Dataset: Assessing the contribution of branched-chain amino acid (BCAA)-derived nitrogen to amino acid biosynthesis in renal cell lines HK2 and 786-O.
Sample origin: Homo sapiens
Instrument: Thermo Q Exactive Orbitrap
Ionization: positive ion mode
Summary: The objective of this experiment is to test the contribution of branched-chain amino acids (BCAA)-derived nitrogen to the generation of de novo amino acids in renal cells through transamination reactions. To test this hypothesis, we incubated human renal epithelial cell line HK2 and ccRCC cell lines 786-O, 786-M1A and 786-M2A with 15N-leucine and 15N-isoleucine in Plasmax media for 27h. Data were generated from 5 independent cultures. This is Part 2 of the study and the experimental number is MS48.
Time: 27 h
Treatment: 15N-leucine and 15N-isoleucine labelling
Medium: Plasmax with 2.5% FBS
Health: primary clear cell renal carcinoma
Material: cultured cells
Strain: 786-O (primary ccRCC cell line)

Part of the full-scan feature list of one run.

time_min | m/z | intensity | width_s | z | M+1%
9.70 | 491.178 | 4.4e6 | 14 | 1 | 17
9.70 | 296.065 | 2.3e6 | 23 | - | -
9.70 | 336.086 | 1.9e6 | 16 | - | -
9.79 | 100.112 | 2.2e6 | 41 | - | -
9.81 | 349.116 | 1.6e6 | 47 | - | -
9.87 | 156.076 | 5.7e7 | 28 | 1 | 7
9.87 | 110.071 | 7.9e6 | 10 | 1 | 5
9.90 | 111.066 | 1.6e6 | 52 | - | -
9.92 | 101.071 | 1.7e6 | 4 | - | -
9.92 | 178.058 | 1.5e6 | 29 | - | -
10.00 | 114.091 | 2.7e6 | 8 | 1 | 8
10.00 | 133.073 | 2.5e6 | 9 | - | -
10.06 | 147.076 | 1.5e8 | 16 | 1 | 0
10.06 | 171.076 | 7.5e6 | 16 | 1 | 8
10.06 | 101.071 | 2.8e6 | 10 | - | -
10.06 | 148.073 | 1.2e6 | 16 | - | -
10.09 | 130.050 | 1.1e8 | 16 | 1 | 0
10.09 | 148.079 | 8.4e6 | 16 | 1 | 2
10.09 | 216.066 | 1.4e6 | 18 | - | -
10.11 | 169.058 | 1.0e7 | 16 | 1 | 6
10.11 | 131.053 | 6.1e6 | 16 | 1 | 12
10.11 | 162.112 | 1.8e6 | 5 | - | -
10.11 | 139.017 | 1.1e6 | 22 | - | -
10.13 | 84.044 | 3.6e6 | 16 | 1 | 6
10.13 | 101.071 | 3.0e6 | 13 | 1 | 7
10.13 | 111.116 | 1.2e6 | 7 | - | -
10.15 | 133.060 | 1.8e6 | 10 | - | -
10.17 | 90.055 | 4.1e6 | 8 | - | -
10.19 | 100.112 | 2.5e6 | 16 | - | -
10.27 | 110.071 | 2.7e6 | 10 | - | -
10.29 | 90.055 | 9.8e6 | 13 | 1 | 4
10.29 | 86.060 | 1.9e6 | 9 | 1 | 4
10.32 | 100.112 | 2.6e6 | 26 | - | -
10.38 | 114.091 | 2.7e6 | 24 | - | -
10.38 | 101.071 | 1.7e6 | 34 | - | -
10.38 | 116.070 | 1.2e6 | 11 | - | -
10.40 | 104.070 | 1.8e7 | 26 | - | -
10.40 | 144.982 | 1.1e7 | 54 | - | -
10.40 | 146.980 | 4.9e6 | 19 | - | -
10.40 | 280.091 | 4.6e6 | 6 | 1 | 9
10.40 | 445.163 | 1.3e6 | 6 | 1 | 20
10.40 | 139.017 | 1.2e6 | 25 | - | -
10.42 | 234.076 | 1.6e7 | 10 | 1 | 8
10.42 | 110.071 | 3.4e6 | 11 | - | -
10.42 | 118.086 | 2.4e6 | 6 | - | -
10.42 | 250.050 | 2.0e6 | 7 | 1 | 8
10.42 | 315.157 | 1.3e6 | 9 | - | -
10.46 | 190.107 | 4.2e6 | 249 | 1 | 10
10.46 | 90.055 | 3.7e6 | 6 | - | -
10.46 | 102.055 | 2.7e6 | 4 | - | -
10.46 | 541.159 | 1.5e6 | 9 | 1 | 42
10.48 | 170.057 | 2.7e6 | 18 | - | -
10.50 | 308.090 | 2.3e8 | 13 | - | -
10.50 | 310.086 | 7.6e6 | 14 | 1 | 17
10.50 | 519.177 | 4.0e6 | 10 | 1 | 33
10.50 | 106.050 | 1.6e6 | 13 | - | -
10.52 | 309.087 | 6.0e7 | 13 | - | -
10.52 | 330.072 | 2.2e7 | 15 | 1 | 4
10.52 | 331.068 | 5.4e6 | 15 | 1 | 6
10.52 | 150.060 | 5.3e6 | 5 | - | -
10.52 | 131.053 | 4.8e6 | 6 | - | -
10.52 | 103.052 | 3.5e6 | 5 | - | -
10.52 | 179.048 | 3.0e6 | 14 | - | -
10.52 | 311.082 | 2.7e6 | 11 | 1 | 11
10.52 | 310.094 | 2.4e6 | 10 | - | -
10.52 | 346.046 | 2.1e6 | 14 | - | -
10.52 | 615.173 | 1.1e6 | 9 | - | -
10.57 | 84.044 | 1.3e7 | 7 | 1 | 6
10.57 | 148.053 | 3.0e6 | 9 | - | -
10.57 | 131.034 | 1.4e6 | 5 | - | -
10.61 | 148.060 | 5.2e8 | 15 | 1 | 6
10.61 | 149.057 | 1.5e8 | 15 | 1 | 6
10.61 | 130.050 | 1.3e8 | 15 | 1 | 6
10.61 | 172.073 | 2.5e6 | 15 | 1 | 10
10.61 | 83.060 | 2.0e6 | 49 | - | -
10.63 | 131.047 | 3.5e7 | 15 | 1 | 6
10.63 | 102.055 | 2.1e7 | 15 | 1 | 5
10.63 | 171.076 | 8.3e6 | 15 | 1 | 8
10.63 | 103.052 | 5.9e6 | 9 | - | -
10.63 | 85.041 | 3.6e6 | 13 | 1 | 4
10.65 | 148.068 | 1.2e6 | 14 | - | -
10.65 | 148.108 | 1.2e6 | 10 | - | -
10.67 | 114.091 | 2.3e6 | 15 | - | -
10.69 | 148.042 | 1.9e6 | 15 | - | -
10.69 | 359.147 | 1.5e6 | 19 | - | -
10.71 | 664.114 | 1.9e7 | 14 | 1 | 40
10.73 | 332.561 | 1.2e7 | 13 | 2 | 33
10.73 | 104.070 | 1.1e7 | 9 | - | -
10.73 | 123.055 | 3.9e6 | 28 | 1 | 9
10.73 | 114.091 | 2.2e6 | 5 | - | -
10.75 | 216.062 | 1.8e7 | 11 | 1 | 6
10.75 | 238.044 | 3.5e6 | 11 | 1 | 8
10.75 | 103.052 | 2.6e6 | 9 | - | -
10.75 | 427.149 | 1.9e6 | 10 | 1 | 15
10.75 | 473.118 | 1.6e6 | 13 | 1 | 23
10.75 | 198.052 | 1.1e6 | 11 | - | -
10.80 | 212.094 | 1.1e8 | 40 | 1 | 7
10.80 | 194.084 | 1.1e7 | 49 | 1 | 8
10.80 | 227.113 | 2.4e6 | 11 | 1 | 8
10.80 | 361.182 | 1.9e6 | 11 | 1 | 14
10.82 | 104.070 | 1.3e7 | 16 | - | -
10.82 | 100.112 | 2.7e6 | 10 | - | -
10.82 | 124.087 | 1.4e6 | 5 | - | -
10.82 | 449.131 | 1.2e6 | 9 | 1 | 13
10.82 | 315.157 | 1.1e6 | 18 | 1 | 12
10.92 | 135.041 | 3.4e6 | 11 | 1 | 4
10.92 | 100.112 | 3.1e6 | 10 | - | -
10.92 | 84.044 | 1.9e6 | 13 | - | -
10.92 | 101.071 | 1.5e6 | 23 | - | -
10.92 | 111.116 | 1.5e6 | 28 | - | -
10.92 | 88.039 | 1.2e6 | 11 | - | -
10.95 | 134.044 | 1.2e7 | 11 | 1 | 4
10.95 | 124.087 | 1.4e6 | 39 | - | -
10.97 | 176.102 | 6.2e7 | 11 | 1 | 7
10.97 | 159.076 | 3.6e7 | 11 | 1 | 6
10.97 | 113.071 | 2.0e6 | 13 | 1 | 6
11.01 | 198.084 | 1.5e7 | 14 | 1 | 6
11.01 | 214.058 | 1.7e6 | 14 | 1 | 7
11.01 | 245.112 | 1.1e6 | 11 | 1 | 11
11.15 | 188.175 | 1.4e6 | 130 | - | -
11.24 | 100.112 | 1.4e7 | 8 | - | -
11.24 | 445.163 | 1.2e6 | 21 | - | -
11.28 | 184.073 | 1.5e8 | 28 | 1 | 5
11.28 | 262.050 | 6.0e6 | 28 | - | -
11.30 | 206.055 | 5.3e6 | 30 | 1 | 7
11.30 | 135.101 | 1.2e6 | 211 | - | -
11.32 | 250.050 | 2.8e6 | 45 | 1 | 9
11.37 | 100.112 | 2.2e7 | 9 | 1 | 0
11.37 | 101.115 | 1.7e6 | 23 | - | -
11.51 | 234.076 | 2.5e7 | 43 | 1 | 7
11.51 | 216.066 | 2.2e6 | 41 | 1 | 9
11.51 | 489.113 | 1.4e6 | 11 | 1 | 18
11.54 | 203.052 | 2.8e6 | 14 | 1 | 7
11.54 | 244.078 | 1.5e6 | 14 | 1 | 8
11.54 | 101.071 | 1.3e6 | 10 | - | -
11.56 | 124.087 | 1.2e6 | 348 | - | -
11.58 | 83.060 | 1.5e6 | 142 | - | -
11.58 | 236.072 | 1.2e6 | 46 | - | -
11.60 | 399.143 | 1.3e7 | 18 | - | -
11.60 | 183.110 | 6.1e6 | 14 | 1 | 7
11.60 | 400.141 | 3.5e6 | 19 | - | -
11.60 | 161.128 | 3.3e6 | 15 | 1 | 7
11.64 | 204.086 | 1.8e6 | 11 | 1 | 8
11.66 | 608.087 | 4.2e6 | 11 | 1 | 32
11.68 | 104.070 | 7.5e6 | 33 | - | -
11.70 | 111.066 | 1.3e6 | 10 | - | -
11.70 | 101.071 | 1.2e6 | 308 | - | -
11.77 | 123.055 | 1.1e6 | 40 | - | -
11.79 | 104.107 | 7.6e6 | 5 | - | -
11.83 | 132.076 | 1.6e6 | 56 | 1 | 6
11.83 | 135.101 | 1.2e6 | 33 | - | -
11.85 | 104.107 | 1.6e7 | 4 | 1 | 6
11.89 | 111.066 | 1.4e6 | 22 | - | -
11.89 | 128.953 | 1.2e6 | 50 | - | -
11.92 | 104.107 | 1.7e7 | 8 | 1 | 6
11.96 | 146.165 | 4.9e6 | 65 | 1 | 8
12.04 | 104.070 | 9.0e6 | 16 | - | -
12.04 | 131.117 | 4.6e6 | 9 | 1 | 6
12.04 | 114.091 | 3.7e6 | 181 | - | -
12.04 | 263.123 | 1.7e6 | 6 | 1 | 9
12.08 | 308.090 | 3.3e6 | 43 | 1 | 6
12.11 | 148.060 | 2.2e6 | 35 | 1 | 6
12.11 | 288.252 | 1.3e6 | 113 | - | -
12.15 | 223.074 | 1.4e6 | 13 | 1 | 7
12.31 | 265.111 | 1.7e6 | 30 | - | -
12.36 | 144.982 | 1.8e7 | 47 | 1 | 4
12.42 | 428.035 | 1.6e6 | 33 | - | -
12.46 | 584.087 | 1.7e6 | 11 | 1 | 30
12.48 | 405.008 | 1.2e6 | 11 | - | -
12.50 | 239.138 | 3.9e6 | 398 | 1 | 14
12.72 | 618.196 | 1.4e6 | 25 | - | -
12.74 | 618.944 | 2.5e6 | 25 | - | -
12.74 | 617.946 | 1.5e6 | 33 | 2 | 91
12.74 | 707.363 | 1.1e6 | 38 | - | -
12.76 | 618.694 | 2.3e6 | 32 | 2 | 64
12.76 | 707.220 | 1.4e6 | 33 | - | -
12.76 | 707.077 | 1.4e6 | 32 | 1 | 8
12.78 | 618.071 | 1.6e6 | 27 | 2 | 121
12.78 | 706.935 | 1.3e6 | 29 | - | -
12.80 | 618.819 | 2.4e6 | 27 | - | -
12.82 | 242.641 | 2.2e6 | 13 | 2 | 17
12.82 | 277.102 | 2.0e6 | 10 | 1 | 9
12.82 | 278.099 | 1.1e6 | 9 | 1 | 8
13.24 | 508.999 | 1.3e6 | 38 | 1 | 18
13.26 | 508.001 | 4.0e6 | 38 | - | -
13.26 | 710.929 | 1.1e6 | 30 | - | -
13.37 | 100.112 | 3.0e6 | 26 | - | -
13.41 | 203.150 | 2.4e6 | 17 | 1 | 9
13.43 | 132.076 | 1.2e6 | 6 | - | -
13.62 | 132.076 | 1.6e6 | 5 | - | -
13.81 | 100.112 | 2.8e6 | 31 | - | -
13.81 | 138.068 | 2.6e6 | 6 | - | -
13.83 | 137.115 | 1.1e6 | 12 | - | -
13.86 | 138.074 | 3.5e7 | 8 | 1 | 3
13.88 | 137.065 | 4.0e6 | 14 | - | -
13.88 | 137.075 | 2.7e6 | 15 | - | -
13.88 | 137.063 | 1.4e6 | 15 | - | -
13.88 | 369.248 | 1.3e6 | 15 | 1 | 21
13.92 | 137.071 | 4.8e8 | 17 | 1 | 7
13.92 | 83.060 | 1.2e6 | 183 | - | -
13.94 | 189.159 | 2.1e6 | 15 | 1 | 12
13.96 | 137.077 | 2.3e6 | 14 | - | -
13.96 | 137.055 | 1.5e6 | 18 | 1 | 9
13.96 | 137.079 | 1.3e6 | 13 | - | -
13.98 | 261.120 | 1.2e6 | 69 | - | -
14.05 | 137.088 | 1.1e6 | 18 | 1 | 14
14.13 | 136.062 | 3.2e6 | 9 | - | -
14.15 | 139.017 | 2.6e6 | 108 | - | -
14.30 | 133.097 | 4.6e6 | 17 | 1 | 5
14.35 | 116.070 | 3.0e6 | 17 | 1 | 6
14.37 | 139.017 | 2.5e6 | 17 | - | -
14.37 | 100.112 | 2.0e6 | 135 | - | -
14.43 | 144.102 | 1.2e6 | 16 | 1 | 9
14.46 | 161.128 | 4.2e6 | 16 | 1 | 9
14.58 | 139.017 | 2.6e6 | 5 | - | -
14.61 | 157.169 | 1.3e6 | 274 | - | -
14.69 | 322.076 | 2.4e6 | 10 | 1 | 7
14.80 | 246.180 | 5.8e6 | 14 | 1 | 13
14.87 | 139.017 | 2.7e6 | 9 | - | -
15.02 | 89.107 | 2.3e6 | 44 | - | -
15.04 | 114.091 | 2.7e6 | 214 | - | -
15.06 | 146.165 | 7.6e6 | 225 | 1 | 9
15.06 | 139.017 | 2.8e6 | 15 | - | -
15.06 | 250.999 | 1.2e6 | 401 | - | -
15.23 | 147.112 | 8.2e6 | 14 | 1 | 7
15.23 | 130.086 | 3.8e6 | 14 | 1 | 6
15.27 | 89.107 | 2.5e6 | 10 | - | -
15.45 | 89.107 | 2.8e6 | 14 | - | -
15.60 | 111.117 | 2.1e6 | 303 | - | -
15.60 | 175.118 | 1.3e6 | 17 | 1 | 7
15.68 | 139.017 | 2.7e6 | 36 | - | -
15.75 | 89.107 | 2.7e6 | 17 | - | -
15.98 | 139.017 | 2.8e6 | 15 | - | -
16.07 | 331.001 | 3.8e6 | 407 | - | -
16.07 | 89.107 | 2.6e6 | 12 | - | -
16.22 | 218.186 | 2.4e6 | 54 | 1 | 11
16.45 | 139.017 | 2.9e6 | 9 | - | -
16.60 | 89.107 | 2.2e6 | 46 | - | -
16.60 | 135.101 | 1.5e6 | 343 | - | -
16.97 | 139.017 | 2.9e6 | 14 | - | -
16.99 | 97.991 | 1.3e6 | 252 | - | -
17.14 | 330.007 | 1.2e6 | 461 | - | -
17.37 | 202.921 | 2.1e6 | 34 | - | -
17.41 | 268.892 | 1.3e6 | 27 | - | -
17.43 | 309.202 | 3.5e6 | 32 | 1 | 20
17.43 | 212.032 | 1.7e6 | 19 | - | -
17.43 | 128.946 | 1.2e6 | 18 | - | -
17.48 | 169.979 | 1.2e6 | 20 | - | -
17.50 | 486.837 | 6.1e6 | 14 | 1 | 6
17.50 | 530.827 | 3.2e6 | 14 | 1 | 7
17.50 | 614.809 | 2.8e6 | 13 | 1 | 7
17.50 | 420.865 | 2.4e6 | 14 | - | -
17.50 | 738.809 | 2.0e6 | 14 | 1 | 14
17.50 | 106.971 | 1.3e6 | 20 | - | -
17.50 | 185.114 | 1.2e6 | 23 | - | -
17.52 | 128.953 | 4.1e8 | 20 | 1 | 1
17.52 | 234.917 | 1.1e8 | 18 | 1 | 2
17.52 | 274.909 | 7.4e7 | 16 | 1 | 3
17.52 | 168.945 | 6.1e7 | 19 | 1 | 1
17.52 | 296.917 | 2.0e7 | 18 | 1 | 4
17.52 | 380.873 | 1.7e7 | 14 | 1 | 4
17.52 | 402.881 | 1.6e7 | 16 | 1 | 5
17.52 | 252.927 | 1.2e7 | 19 | 1 | 3
17.52 | 446.845 | 1.1e7 | 14 | 1 | 5
17.52 | 424.863 | 1.1e7 | 15 | - | -
17.52 | 208.938 | 1.0e7 | 19 | 1 | 2
17.52 | 464.881 | 9.4e6 | 16 | 1 | 7
17.52 | 486.863 | 9.0e6 | 15 | 1 | 7
17.52 | 570.845 | 7.0e6 | 14 | 1 | 7
17.52 | 632.845 | 6.5e6 | 14 | 1 | 10
17.52 | 508.845 | 5.6e6 | 14 | 1 | 7
17.52 | 552.809 | 5.5e6 | 13 | 1 | 6
17.52 | 654.827 | 5.4e6 | 13 | 1 | 8
17.52 | 358.891 | 5.1e6 | 15 | - | -
17.52 | 212.935 | 4.9e6 | 19 | - | -
17.52 | 716.827 | 4.9e6 | 13 | 1 | 10
17.52 | 314.902 | 4.7e6 | 16 | - | -
17.52 | 592.827 | 4.0e6 | 14 | - | -
17.52 | 694.845 | 3.3e6 | 14 | 1 | 13
17.52 | 676.809 | 3.3e6 | 13 | 1 | 11
17.52 | 358.917 | 2.9e6 | 18 | 1 | 8
17.52 | 636.791 | 2.6e6 | 14 | 1 | 9
17.52 | 658.772 | 2.1e6 | 13 | 1 | 5
17.52 | 698.790 | 1.8e6 | 14 | 1 | 14
17.52 | 592.801 | 1.8e6 | 13 | - | -
17.52 | 157.083 | 1.2e6 | 25 | - | -
17.54 | 318.899 | 3.2e7 | 16 | 1 | 4
17.54 | 340.881 | 3.0e7 | 16 | 1 | 4
17.54 | 380.899 | 1.2e7 | 16 | - | -
17.54 | 526.881 | 9.3e6 | 16 | 1 | 8
17.54 | 548.863 | 8.0e6 | 15 | 1 | 8
17.54 | 610.863 | 4.1e6 | 14 | - | -
17.54 | 354.894 | 1.8e6 | 15 | - | -
17.54 | 442.899 | 1.7e6 | 16 | 1 | 4
17.56 | 398.883 | 1.1e6 | 15 | - | -
17.56 | 720.772 | 1.1e6 | 14 | - | -
17.58 | 128.958 | 2.9e6 | 20 | - | -
17.60 | 128.949 | 2.4e6 | 20 | - | -
17.63 | 78.955 | 2.2e6 | 5 | - | -
17.63 | 128.968 | 2.1e6 | 16 | - | -
17.63 | 568.782 | 1.2e6 | 10 | - | -
17.65 | 542.855 | 2.1e6 | 14 | - | -
17.67 | 356.855 | 5.5e6 | 12 | 1 | 3
17.67 | 396.847 | 3.9e6 | 13 | - | -
17.67 | 312.891 | 3.2e6 | 14 | 1 | 5
17.67 | 418.855 | 3.1e6 | 12 | 1 | 6
17.67 | 480.855 | 2.1e6 | 12 | 1 | 5
17.67 | 462.818 | 1.9e6 | 14 | - | -
17.67 | 440.837 | 1.8e6 | 12 | - | -
17.67 | 564.837 | 1.7e6 | 12 | 1 | 10
17.67 | 502.837 | 1.7e6 | 13 | 1 | 8
17.67 | 648.819 | 1.3e6 | 12 | 1 | 13
17.67 | 586.819 | 1.2e6 | 12 | - | -
17.67 | 670.801 | 1.2e6 | 10 | - | -
17.67 | 524.819 | 1.1e6 | 12 | - | -
17.69 | 250.891 | 2.1e7 | 14 | 1 | 3
17.69 | 290.883 | 1.2e7 | 14 | 1 | 3
17.69 | 334.873 | 6.0e6 | 13 | 1 | 4
17.69 | 396.873 | 2.4e6 | 14 | - | -
17.71 | 184.919 | 1.3e7 | 16 | 1 | 1
17.71 | 268.901 | 2.8e6 | 15 | - | -
17.71 | 224.912 | 2.0e6 | 15 | - | -
17.71 | 228.909 | 1.4e6 | 17 | - | -
17.73 | 144.927 | 6.9e7 | 17 | 1 | 1
17.73 | 306.857 | 3.3e6 | 13 | 1 | 3
17.73 | 350.847 | 1.8e6 | 13 | - | -
17.73 | 372.828 | 1.7e6 | 11 | - | -
17.75 | 266.865 | 5.6e6 | 13 | - | -
17.78 | 160.901 | 1.3e7 | 14 | 1 | 1
17.78 | 200.893 | 3.5e6 | 13 | - | -
17.78 | 78.955 | 3.3e6 | 13 | - | -
17.78 | 94.929 | 1.7e6 | 9 | - | -
17.80 | 176.875 | 1.1e6 | 13 | - | -
17.84 | 94.929 | 2.0e6 | 8 | - | -
17.84 | 135.101 | 1.6e6 | 68 | - | -
17.84 | 325.176 | 1.6e6 | 24 | 1 | 17
17.88 | 104.070 | 1.2e6 | 10 | - | -
17.90 | 250.050 | 5.1e6 | 71 | - | -
18.12 | 146.980 | 3.0e6 | 177 | 1 | 7
18.71 | 146.165 | 8.5e6 | 221 | - | -
19.04 | 111.117 | 2.7e6 | 175 | - | -
19.04 | 135.101 | 1.4e6 | 17 | - | -
19.23 | 139.017 | 3.0e6 | 83 | - | -
19.23 | 97.991 | 1.6e6 | 213 | - | -
19.23 | 135.101 | 1.5e6 | 12 | - | -
19.53 | 139.017 | 2.8e6 | 21 | - | -
20.09 | 139.018 | 2.8e6 | 35 | - | -
20.09 | 135.101 | 1.6e6 | 48 | - | -
20.16 | 135.101 | 1.3e6 | 10 | - | -
20.29 | 139.017 | 2.9e6 | 13 | - | -
20.46 | 135.101 | 1.5e6 | 27 | - | -
20.59 | 139.017 | 2.6e6 | 13 | - | -
20.85 | 139.017 | 2.7e6 | 24 | - | -
20.85 | 135.101 | 1.4e6 | 22 | - | -
20.87 | 234.076 | 6.0e6 | 109 | - | -
20.87 | 213.098 | 2.4e6 | 217 | - | -
21.06 | 212.094 | 3.2e7 | 236 | - | -
21.10 | 214.090 | 1.6e6 | 234 | - | -
21.13 | 194.084 | 6.4e6 | 224 | 1 | 7
21.13 | 139.017 | 2.3e6 | 128 | - | -
21.19 | 111.117 | 2.7e6 | 137 | - | -
21.21 | 135.101 | 1.5e6 | 26 | - | -
21.21 | 98.984 | 1.1e6 | 35 | - | -
21.32 | 276.195 | 4.1e6 | 22 | 1 | 19
21.38 | 288.252 | 5.2e6 | 16 | 1 | 16
21.38 | 310.234 | 2.0e6 | 16 | 1 | 18
21.40 | 98.984 | 1.2e6 | 31 | - | -
21.45 | 316.283 | 1.6e6 | 14 | 1 | 22
21.49 | 388.226 | 1.4e6 | 14 | 1 | 30
21.53 | 279.158 | 1.1e6 | 39 | - | -
21.79 | 135.101 | 1.3e6 | 22 | - | -
22.03 | 135.101 | 1.3e6 | 79 | - | -
22.20 | 151.032 | 1.3e6 | 36 | - | -
22.59 | 83.060 | 1.2e6 | 74 | - | -
22.78 | 83.060 | 1.1e6 | 15 | - | -
23.24 | 83.060 | 1.3e6 | 10 | - | -
23.34 | 135.101 | 1.1e6 | 11 | - | -
23.56 | 228.268 | 1.8e6 | 27 | 1 | 17
23.56 | 83.060 | 1.4e6 | 27 | - | -
23.71 | 100.112 | 1.5e6 | 145 | - | -
23.88 | 83.060 | 1.4e6 | 18 | - | -
24.92 | 83.060 | 1.7e6 | 10 | - | -
